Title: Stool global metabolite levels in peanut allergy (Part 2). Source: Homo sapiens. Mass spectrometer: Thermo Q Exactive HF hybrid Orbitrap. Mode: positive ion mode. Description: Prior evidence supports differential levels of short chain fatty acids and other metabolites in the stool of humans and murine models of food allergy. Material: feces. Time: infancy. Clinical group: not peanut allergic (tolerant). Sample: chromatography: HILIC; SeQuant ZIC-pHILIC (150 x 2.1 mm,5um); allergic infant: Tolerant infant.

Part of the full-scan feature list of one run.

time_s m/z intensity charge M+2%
533 230.1205 1.6e5 - -
534 206.0440 3.4e5 - -
534 144.9827 3.3e5 - -
534 220.1067 2.0e5 - -
534 104.0603 1.6e5 - -
534 90.0921 1.1e5 - -
534 103.8389 9.3e4 - -
534 150.0765 9.3e4 - -
536 118.0635 2.6e5 - -
536 189.0745 1.5e5 - -
536 169.0979 1.4e5 - -
536 182.1032 9.2e4 - -
537 118.1096 4.6e5 - -
537 86.0607 4.0e5 - -
537 175.0722 2.4e5 - -
537 219.1216 2.2e5 - -
537 230.1012 1.3e5 - -
537 154.1344 9.7e4 - -
537 167.0924 9.0e4 - -
537 273.0470 8.9e4 - -
538 103.0510 3.7e5 - -
538 235.0914 3.3e5 1 -
538 184.0611 2.4e5 - -
538 220.1048 1.8e5 - -
538 214.1277 1.7e5 - -
538 252.1176 1.6e5 - -
538 190.1082 1.5e5 - -
538 152.1287 1.5e5 - -
538 146.9809 1.4e5 - -
538 241.1032 1.3e5 - -
538 201.1117 1.2e5 - -
538 354.2867 1.2e5 - -
538 103.8202 9.8e4 - -
538 104.3231 9.6e4 - -
538 95.0611 8.7e4 - -
538 258.0764 8.6e4 - -
540 148.0974 5.0e5 - -
540 192.0751 3.8e5 - -
540 105.0683 3.8e5 - -
540 192.0738 3.3e5 - -
540 123.0683 2.9e5 - -
540 235.0935 2.8e5 1 -
540 139.0183 2.8e5 - -
540 170.1321 2.0e5 - -
540 208.1168 1.8e5 - -
540 225.0864 1.8e5 - -
540 214.0918 1.7e5 - -
540 241.1060 1.5e5 - -
540 104.0541 1.4e5 - -
540 104.0590 1.2e5 - -
540 234.1348 1.2e5 - -
540 161.0925 1.1e5 - -
540 252.1203 1.1e5 - -
540 104.3042 9.5e4 - -
540 132.0660 9.5e4 - -
540 288.2014 9.5e4 - -
540 188.1036 9.3e4 - -
541 278.1246 5.7e5 1 -
541 84.0815 4.9e5 - -
541 113.0350 4.5e5 - -
541 168.0663 2.4e5 - -
541 336.1997 2.4e5 - -
541 171.1129 2.3e5 - -
541 173.0917 2.1e5 - -
541 171.0901 2.0e5 - -
541 242.1009 2.0e5 - -
541 336.2033 1.8e5 - -
541 208.1189 1.8e5 - -
541 219.1239 1.7e5 - -
541 230.1034 1.2e5 - -
541 276.1277 1.0e5 - -
541 227.1149 1.0e5 - -
541 234.1323 9.3e4 - -
541 118.3682 9.1e4 - -
541 109.0765 9.0e4 - -
541 227.1128 8.8e4 - -
542 278.1220 6.5e5 - -
542 220.1170 4.0e5 1 -
542 352.1699 2.8e5 1 -
542 213.0995 2.4e5 - -
542 352.1731 2.2e5 1 -
542 201.1130 1.5e5 - -
542 171.1497 1.2e5 - -
542 129.1029 1.1e5 - -
542 190.1066 1.1e5 - -
542 329.1726 1.0e5 - -
542 247.1308 8.8e4 - -
542 126.0555 8.7e4 - -
544 114.0919 6.1e5 - -
544 118.1335 2.5e5 - -
544 170.0521 2.3e5 - -
544 384.1157 1.9e5 - -
544 242.1035 1.7e5 - -
544 159.1126 1.6e5 - -
544 175.1079 1.2e5 - -
544 162.0504 1.1e5 - -
544 199.0973 9.7e4 - -
544 119.1131 9.5e4 - -
546 118.0999 3.0e5 - -
546 118.0406 2.9e5 - -
546 117.7822 2.6e5 3 -
546 118.3924 2.4e5 - -
546 302.1582 2.2e5 - -
546 130.0597 1.6e5 - -
546 166.0868 1.5e5 - -
546 250.0731 1.3e5 - -
546 96.0815 1.2e5 - -
546 217.1080 9.8e4 - -
546 97.9918 8.7e4 - -
548 198.1244 5.8e5 - -
548 220.1191 5.2e5 - -
548 77.0920 4.5e5 - -
548 123.0970 2.9e5 - -
548 144.9827 2.8e5 - -
548 339.1746 2.5e5 - -
548 118.3915 2.1e5 - -
548 284.0973 1.8e5 - -
548 171.1499 1.6e5 - -
548 168.0663 1.3e5 - -
548 304.1388 1.1e5 - -
548 484.1643 1.0e5 - -
548 325.0869 1.0e5 - -
548 288.2043 9.0e4 - -
549 173.0925 3.4e5 - -
549 302.1613 2.2e5 - -
549 159.1134 2.2e5 - -
549 310.1774 2.1e5 - -
549 148.0509 2.0e5 - -
549 334.1844 1.9e5 - -
549 169.0978 1.1e5 - -
549 192.0697 9.9e4 - -
549 240.1076 9.5e4 - -
549 149.0425 9.2e4 - -
550 198.1974 2.8e5 - -
550 284.1001 1.9e5 - -
550 100.0763 1.8e5 - -
550 117.8060 1.7e5 - -
550 118.3683 1.5e5 - -
550 344.1358 1.4e5 - -
550 240.1103 1.2e5 - -
550 128.0710 1.1e5 - -
552 217.1537 4.4e5 - -
552 247.1106 2.9e5 - -
552 115.0510 2.8e5 - -
552 310.1744 2.3e5 1 -
552 164.1125 2.2e5 - -
552 339.1778 2.2e5 - -
552 384.1118 2.1e5 - -
552 117.0680 1.7e5 - -
552 354.2835 1.6e5 - -
552 176.0923 1.5e5 - -
552 447.2191 1.5e5 - -
552 72.0925 1.4e5 - -
552 232.1170 1.3e5 - -
552 152.1288 1.3e5 - -
552 274.0931 1.2e5 - -
552 356.1179 1.1e5 - -
552 275.0738 1.1e5 - -
552 118.1033 9.8e4 - -
552 268.0917 8.8e4 - -
552 87.0447 8.8e4 - -
553 305.0826 2.6e5 - -
553 198.1956 2.5e5 - -
553 244.1303 2.3e5 - -
553 88.0765 2.1e5 - -
553 152.0383 1.5e5 - -
553 152.0373 1.4e5 - -
553 119.0166 1.4e5 - -
553 186.0554 9.8e4 - -
553 182.0490 9.3e4 - -
554 138.0553 2.7e5 - -
554 244.1278 2.3e5 - -
554 447.2145 1.9e5 - -
554 90.0557 1.6e5 - -
554 218.1131 1.4e5 - -
556 116.0470 6.4e5 - -
556 139.0183 2.8e5 - -
557 217.1556 5.9e5 - -
557 118.0626 3.4e5 - -
557 116.0891 3.3e5 - -
557 157.0975 2.3e5 - -
557 194.1031 2.0e5 - -
557 455.1589 1.3e5 - -
559 116.0240 3.8e5 - -
559 118.0716 2.6e5 - -
559 119.0786 2.3e5 - -
559 342.1381 1.8e5 - -
559 218.1142 1.7e5 - -
559 115.8993 1.5e5 - -
559 116.0365 1.2e5 - -
559 262.1280 1.2e5 - -
560 116.3689 7.2e5 - -
560 166.0704 2.7e5 - -
560 279.0993 2.4e5 - -
560 116.0981 2.1e5 - -
560 232.1310 1.7e5 - -
560 285.0829 9.1e4 - -
562 347.0936 3.6e5 - -
562 173.0926 3.4e5 - -
562 305.0856 2.9e5 - -
562 146.1180 2.7e5 - -
562 279.1021 2.3e5 - -
562 70.0765 1.0e5 - -
563 204.1416 5.8e5 - -
563 121.0815 4.3e5 - -
563 158.0927 3.8e5 - -
563 319.0739 3.1e5 - -
563 337.1590 2.5e5 - -
563 107.8747 1.1e5 - -
564 115.7975 5.8e5 - -
564 115.7754 5.2e5 - -
564 319.0768 4.5e5 - -
564 116.3455 4.2e5 - -
564 135.1020 4.2e5 - -
564 157.0978 3.6e5 - -
564 237.1466 2.8e5 - -
564 160.0348 1.1e5 - -
564 253.1155 9.8e4 - -
564 341.0831 9.3e4 - -
566 190.1261 2.8e5 - -
566 70.6940 1.0e5 - -
566 96.2230 9.8e4 - -
566 86.3606 9.6e4 - -
566 77.9403 9.5e4 - -
566 86.3613 8.8e4 - -
568 211.1044 3.8e5 - -
568 202.0701 2.6e5 - -
568 237.1488 2.4e5 - -
568 115.6823 2.2e5 - -
568 107.8772 1.9e5 - -
568 198.0894 9.1e4 - -
569 327.1569 3.4e5 - -
569 190.1273 2.7e5 - -
569 202.0720 2.5e5 - -
569 75.0764 2.4e5 - -
569 171.0962 2.1e5 - -
569 275.0741 2.1e5 - -
569 122.0603 1.6e5 - -
569 77.8271 1.0e5 - -
570 116.3678 5.4e5 - -
570 211.1064 5.1e5 - -
570 121.0815 4.5e5 - -
570 122.1091 1.8e5 - -
570 71.0736 9.3e4 - -
572 118.0716 2.2e5 - -
572 218.1135 1.8e5 - -
572 121.7790 1.2e5 - -
573 116.0270 6.1e5 - -
575 164.0743 6.3e5 - -
575 222.0963 3.2e5 - -
575 182.1252 2.4e5 - -
575 182.0363 2.4e5 - -
575 288.1428 2.2e5 - -
575 116.1203 1.7e5 - -
575 218.1024 1.7e5 - -
575 91.0548 1.4e5 - -
575 116.0514 1.4e5 - -
575 398.1379 1.2e5 - -
576 288.1932 5.6e5 - -
576 288.1903 5.3e5 - -
576 171.1129 3.5e5 - -
576 71.0693 3.2e5 - -
576 327.1602 2.8e5 - -
576 288.1455 2.2e5 - -
576 448.1938 1.9e5 - -
576 258.1073 1.8e5 - -
576 191.1054 1.5e5 - -
576 262.1276 1.3e5 - -
576 183.0785 1.2e5 - -
576 242.1570 1.2e5 - -
576 246.1097 1.1e5 - -
576 174.0851 1.0e5 - -
578 123.0445 5.0e5 - -
578 256.0804 4.5e5 1 -
578 119.0496 3.3e5 - -
578 176.0919 3.0e5 - -
578 314.0830 2.8e5 - -
578 117.0975 2.2e5 - -
578 202.0831 2.0e5 - -
578 365.1373 1.4e5 - -
578 84.0815 1.4e5 - -
578 416.2009 1.1e5 - -
578 790.3445 1.1e5 - -
578 145.1001 1.1e5 - -
578 270.1179 1.1e5 - -
578 112.0874 9.9e4 - -
578 280.0844 8.9e4 - -
579 250.1275 7.0e5 1 -
579 175.0583 4.0e5 - -
579 407.1643 3.1e5 - -
579 139.0182 2.8e5 - -
579 202.0816 2.2e5 - -
579 182.1262 2.2e5 - -
579 298.1130 1.9e5 - -
579 538.2349 1.5e5 - -
579 248.1235 1.4e5 - -
579 176.1283 1.2e5 - -
579 207.0976 1.1e5 - -
579 272.1143 1.1e5 - -
579 395.6756 1.1e5 - -
579 254.1025 9.7e4 - -
579 187.1083 9.7e4 - -
579 170.1029 9.6e4 - -
579 327.0095 8.8e4 - -
581 256.0826 5.9e5 1 -
581 250.0733 4.0e5 1 -
581 305.1358 3.7e5 1 -
581 250.0755 3.6e5 1 -
581 407.1683 3.0e5 - -
581 144.9826 3.0e5 - -
581 314.0863 2.9e5 - -
581 305.1326 2.8e5 1 -
581 119.0901 2.6e5 - -
581 143.0820 2.6e5 - -
581 256.1362 2.5e5 - -
581 217.1556 2.3e5 - -
581 245.1850 2.1e5 - -
581 298.1159 2.0e5 - -
581 124.0394 1.7e5 - -
581 337.1628 1.5e5 - -
581 218.1034 1.5e5 - -
581 91.0550 1.5e5 - -
581 219.1337 1.4e5 - -
581 147.0445 1.2e5 - -
581 153.0762 1.2e5 - -
582 88.0764 2.4e5 - -
582 240.1070 2.2e5 - -
582 103.0330 1.7e5 - -
582 95.0498 1.1e5 - -
582 114.0555 1.1e5 - -
584 164.0922 5.2e5 - -
584 245.1871 2.5e5 - -
584 256.0939 2.4e5 - -
584 275.0941 2.3e5 - -
584 177.0875 2.2e5 - -
584 247.1278 1.6e5 - -
584 144.0657 1.6e5 - -
584 236.1828 1.6e5 - -
584 261.1439 1.5e5 - -
584 174.0960 1.4e5 - -
584 160.1087 1.4e5 - -
584 203.1024 1.3e5 - -
584 252.0888 1.3e5 - -
584 271.0761 1.1e5 - -
584 232.1191 9.9e4 - -
584 272.1113 9.8e4 - -
584 308.1328 8.9e4 - -
585 244.1284 5.7e5 1 -
585 337.0657 2.7e5 - -
585 252.0912 1.4e5 - -
585 238.0712 9.3e4 - -
587 256.0915 2.2e5 - -
587 240.1089 2.0e5 - -
587 207.0982 1.4e5 - -
587 271.0732 1.1e5 - -
588 230.1574 6.7e5 1 -
588 244.1302 5.3e5 1 -
588 334.1846 5.1e5 1 -
588 334.1875 4.5e5 1 -
588 245.1121 3.1e5 1 -
588 186.0764 3.1e5 - -
588 337.0624 3.0e5 - -
588 190.1446 2.4e5 - -
588 342.1377 2.4e5 - -
588 302.1412 2.3e5 - -
588 155.0110 1.5e5 - -
588 260.0603 1.4e5 - -
588 238.0911 1.3e5 - -
588 210.0622 1.0e5 - -
588 367.0942 9.9e4 - -
590 245.1143 3.1e5 1 -
590 342.1414 2.4e5 - -
590 144.0660 2.2e5 - -
590 190.1433 1.9e5 - -
590 130.0868 1.8e5 - -
590 260.0575 1.7e5 - -
590 238.0932 1.4e5 - -
590 190.1072 1.3e5 - -
590 288.2021 1.0e5 - -
590 367.0980 9.7e4 - -
590 261.1457 9.4e4 - -
590 205.0893 8.8e4 - -
591 162.1493 3.9e5 - -
591 228.1088 3.8e5 - -
591 228.1069 3.4e5 - -
591 221.0660 1.2e5 - -
591 438.1612 1.1e5 2 -
593 116.0940 6.6e5 - -
593 144.9827 4.1e5 - -
593 210.0975 3.9e5 - -
593 323.1199 3.5e5 1 -
593 323.1229 3.4e5 1 -
593 186.0770 2.9e5 - -
593 193.0706 2.4e5 - -
593 260.1956 1.6e5 - -
593 344.0932 1.4e5 - -
593 161.6233 1.1e5 - -
593 162.6036 1.0e5 - -
593 159.0444 1.0e5 - -
594 162.1497 7.0e5 1 -
